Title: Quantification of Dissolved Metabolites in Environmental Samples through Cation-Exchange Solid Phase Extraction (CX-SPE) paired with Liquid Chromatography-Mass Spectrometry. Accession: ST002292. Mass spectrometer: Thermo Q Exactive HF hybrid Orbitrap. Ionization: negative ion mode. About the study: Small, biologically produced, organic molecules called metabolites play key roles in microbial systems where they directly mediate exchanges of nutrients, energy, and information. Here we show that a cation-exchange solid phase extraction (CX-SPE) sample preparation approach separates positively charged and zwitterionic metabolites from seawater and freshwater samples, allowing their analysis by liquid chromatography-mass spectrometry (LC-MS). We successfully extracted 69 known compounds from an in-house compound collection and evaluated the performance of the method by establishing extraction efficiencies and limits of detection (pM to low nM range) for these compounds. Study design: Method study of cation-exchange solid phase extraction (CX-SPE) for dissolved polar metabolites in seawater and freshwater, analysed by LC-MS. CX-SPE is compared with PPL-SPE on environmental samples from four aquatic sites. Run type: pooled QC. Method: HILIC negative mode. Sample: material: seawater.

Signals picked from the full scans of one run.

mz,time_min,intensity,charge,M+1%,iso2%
96.976,12.32,7.6e5,-,-,-
61.987,12.40,1.8e6,-,-,-
61.987,12.46,2.4e6,-,-,-
353.150,12.68,2.0e6,1,1,2
147.029,12.73,5.5e5,-,-,-
121.044,12.83,3.6e6,1,5,1
117.018,12.83,2.5e6,1,5,-
171.016,12.88,3.2e5,-,-,-
61.987,12.98,1.6e6,-,-,-
61.001,12.99,3.4e5,-,-,-
188.939,13.01,3.8e5,-,-,-
96.976,13.03,5.4e5,-,-,-
122.967,13.04,3.8e5,-,-,-
61.987,13.21,1.5e6,-,-,-
122.035,13.24,3.0e5,-,-,-
96.976,13.32,5.0e5,-,-,-
103.003,13.32,3.2e5,-,-,-
61.001,13.37,2.9e5,-,-,-
228.932,13.47,5.7e5,-,-,-
100.985,13.53,6.2e5,-,-,-
294.904,13.53,3.0e5,-,-,-
133.013,13.58,3.2e6,1,4,-
96.976,13.58,5.0e5,-,-,-
66.009,13.70,2.9e5,-,-,-
122.035,13.72,3.4e5,-,-,-
61.987,13.73,1.7e6,-,-,-
120.056,13.76,4.0e5,-,-,-
162.960,13.90,5.5e5,-,-,-
122.035,13.95,3.5e5,-,-,-
122.967,13.98,3.9e5,-,-,-
96.976,14.18,4.6e5,-,-,-
96.976,14.24,4.5e5,-,-,-
61.987,14.28,1.5e6,-,-,-
122.967,14.36,3.7e5,-,-,-
122.035,14.37,3.1e5,-,-,-
149.009,14.41,3.3e5,-,-,-
122.035,14.46,2.8e5,-,-,-
99.989,14.49,2.3e6,1,1,-
155.988,14.49,8.4e5,1,7,5
222.968,14.49,2.7e5,-,-,-
200.986,14.50,1.0e7,1,7,4
96.976,14.64,4.1e5,-,-,-
210.972,14.69,3.2e5,-,-,-
288.950,14.70,4.1e5,-,-,-
122.035,14.77,3.2e5,-,-,-
88.987,14.82,6.3e6,-,-,-
61.987,14.91,1.2e6,-,-,-
138.970,14.95,5.5e6,1,2,4
79.956,14.96,6.6e5,-,-,-
80.964,14.96,5.8e5,-,-,-
96.959,14.99,6.7e7,1,0,4
194.927,14.99,5.1e6,-,-,-
118.941,14.99,2.7e6,-,-,-
174.937,14.99,8.4e5,-,-,-
61.001,14.99,5.1e5,-,-,-
122.035,14.99,3.2e5,-,-,-
62.996,15.01,4.5e6,1,2,-
216.910,15.01,1.3e6,-,-,-
252.915,15.01,8.4e5,-,-,-
97.958,15.01,5.8e5,-,-,-
196.923,15.01,4.7e5,-,-,-
336.860,15.01,3.2e5,-,-,-
61.987,15.04,1.3e6,-,-,-
270.926,15.04,3.7e5,-,-,-
191.020,15.06,2.9e5,-,-,-
96.976,15.07,5.0e5,-,-,-
238.892,15.09,3.0e5,-,-,-
158.934,15.11,3.9e5,-,-,-
216.981,15.17,2.7e5,-,-,-
96.976,15.21,4.3e5,-,-,-
172.958,15.24,1.1e6,-,-,-
154.947,15.31,4.4e5,-,-,-
122.035,15.31,3.4e5,-,-,-
90.009,15.31,2.7e5,-,-,-
122.035,15.47,2.7e5,-,-,-
96.976,15.64,4.0e5,-,-,-
173.009,15.69,6.7e5,1,7,-
122.035,15.79,3.1e5,1,8,-
162.893,15.93,2.8e5,-,-,-
122.035,16.10,4.1e5,-,-,-
117.018,16.33,4.4e5,1,5,-
116.928,16.41,1.4e6,-,-,-
80.964,16.41,6.3e5,-,-,-
194.906,16.43,6.7e5,-,-,-
61.996,16.43,2.8e5,-,-,-
122.035,16.48,3.7e5,-,-,-
92.024,16.51,5.9e5,-,-,-
82.029,16.51,4.7e5,-,-,-
107.024,16.51,2.9e5,-,-,-
66.009,16.51,2.9e5,-,-,-
191.020,16.58,5.2e5,-,-,-
61.987,16.59,1.3e6,-,-,-
100.985,16.66,5.8e5,-,-,-
137.940,16.68,5.2e5,-,-,-
135.944,16.69,1.4e6,-,-,-
61.987,16.79,1.1e6,-,-,-
96.976,16.79,3.9e5,-,-,-
122.035,16.87,3.6e5,-,-,-
61.987,16.89,1.2e6,-,-,-
95.024,16.89,2.7e5,-,-,-
101.060,17.01,3.6e5,-,-,-
122.035,17.05,3.0e5,-,-,-
61.987,17.15,1.1e6,-,-,-
105.045,17.20,4.7e5,-,-,-
122.035,17.20,4.2e5,1,8,-
107.024,17.20,2.8e5,-,-,-
96.976,17.29,3.5e5,-,-,-
122.035,17.48,5.2e5,1,5,-
82.029,17.48,4.4e5,-,-,-
121.051,17.48,4.3e5,-,-,-
100.985,17.58,5.6e5,-,-,-
96.976,17.62,3.1e5,-,-,-
122.035,17.68,4.6e5,-,-,-
96.976,17.78,3.5e5,-,-,-
122.035,17.83,5.1e5,-,-,-
100.985,17.99,6.3e5,-,-,-
96.976,18.03,3.4e5,-,-,-
134.035,18.08,5.1e5,-,-,-
121.051,18.14,5.6e5,-,-,-
105.045,18.14,5.3e5,-,-,-
130.040,18.14,5.0e5,-,-,-
101.060,18.22,3.7e5,-,-,-
61.987,18.27,1.2e6,-,-,-
122.035,18.27,4.8e5,-,-,-
81.045,18.27,4.6e5,-,-,-
61.987,18.39,1.1e6,-,-,-
122.035,18.52,5.0e5,-,-,-
96.976,18.52,3.5e5,-,-,-
61.987,18.54,1.1e6,-,-,-
122.035,18.62,4.2e5,-,-,-
96.976,18.69,3.2e5,-,-,-
61.987,18.80,1.2e6,-,-,-
80.964,18.80,5.9e5,-,-,-
61.987,18.87,1.3e6,-,-,-
116.928,18.88,2.7e5,-,-,-
122.035,18.97,6.8e5,-,-,-
121.040,18.97,3.5e5,-,-,-
61.987,18.98,1.3e6,-,-,-
122.035,19.02,7.2e5,-,-,-
81.045,19.02,5.2e5,-,-,-
98.024,19.02,4.4e5,-,-,-
82.040,19.08,5.1e5,-,-,-
123.056,19.08,4.2e5,-,-,-
133.051,19.08,4.0e5,1,8,-
122.035,19.21,6.0e5,-,-,-
61.001,19.21,3.5e5,-,-,-
118.040,19.30,5.7e5,-,-,-
122.035,19.38,6.6e5,-,-,-
101.060,19.56,3.9e5,-,-,-
61.987,19.61,1.1e6,-,-,-
122.035,19.74,7.7e5,-,-,-
120.056,19.76,6.4e5,-,-,-
121.051,19.76,6.4e5,-,-,-
105.045,19.76,5.8e5,-,-,-
121.040,19.76,3.1e5,-,-,-
96.976,19.77,3.4e5,-,-,-
122.035,19.81,5.4e5,-,-,-
61.987,19.91,1.3e6,-,-,-
100.985,19.91,7.0e5,-,-,-
61.001,19.91,4.2e5,-,-,-
122.035,19.94,6.3e5,-,-,-
125.035,19.94,3.1e5,-,-,-
61.987,20.09,1.2e6,-,-,-
86.024,20.14,4.0e5,-,-,-
122.035,20.15,6.0e5,-,-,-
96.976,20.22,3.5e5,-,-,-
101.060,20.30,4.0e5,-,-,-
96.976,20.33,3.3e5,-,-,-
61.987,20.35,9.4e5,-,-,-
122.035,20.40,6.9e5,-,-,-
61.987,20.48,1.0e6,-,-,-
122.035,20.52,5.8e5,-,-,-
105.045,20.53,5.3e5,-,-,-
122.035,20.60,6.3e5,-,-,-
61.001,20.71,3.0e5,-,-,-
80.964,20.73,6.4e5,-,-,-
106.040,20.76,8.9e6,-,-,-
91.029,20.76,1.7e6,-,-,-
105.045,20.76,7.9e5,-,-,-
61.987,20.78,1.0e6,-,-,-
61.987,20.83,1.1e6,-,-,-
107.024,20.84,6.4e5,-,-,-
133.051,20.84,5.0e5,-,-,-
121.040,20.84,4.5e5,1,6,-
186.078,20.84,3.4e5,1,11,-
187.062,20.84,2.9e5,-,-,-
173.047,20.84,2.9e5,-,-,-
107.035,20.86,3.2e6,-,-,-
118.941,20.86,3.4e5,-,-,-
61.987,20.97,1.1e6,-,-,-
162.960,20.97,6.9e5,-,-,-
95.979,20.97,5.2e5,-,-,-
132.056,20.99,1.8e6,-,-,-
163.062,20.99,8.7e5,-,-,-
121.051,20.99,7.9e5,-,-,-
107.024,20.99,6.5e5,-,-,-
150.067,20.99,6.2e5,-,-,-
159.067,20.99,5.6e5,-,-,-
171.067,20.99,4.9e5,-,-,-
157.015,20.99,3.7e5,-,-,-
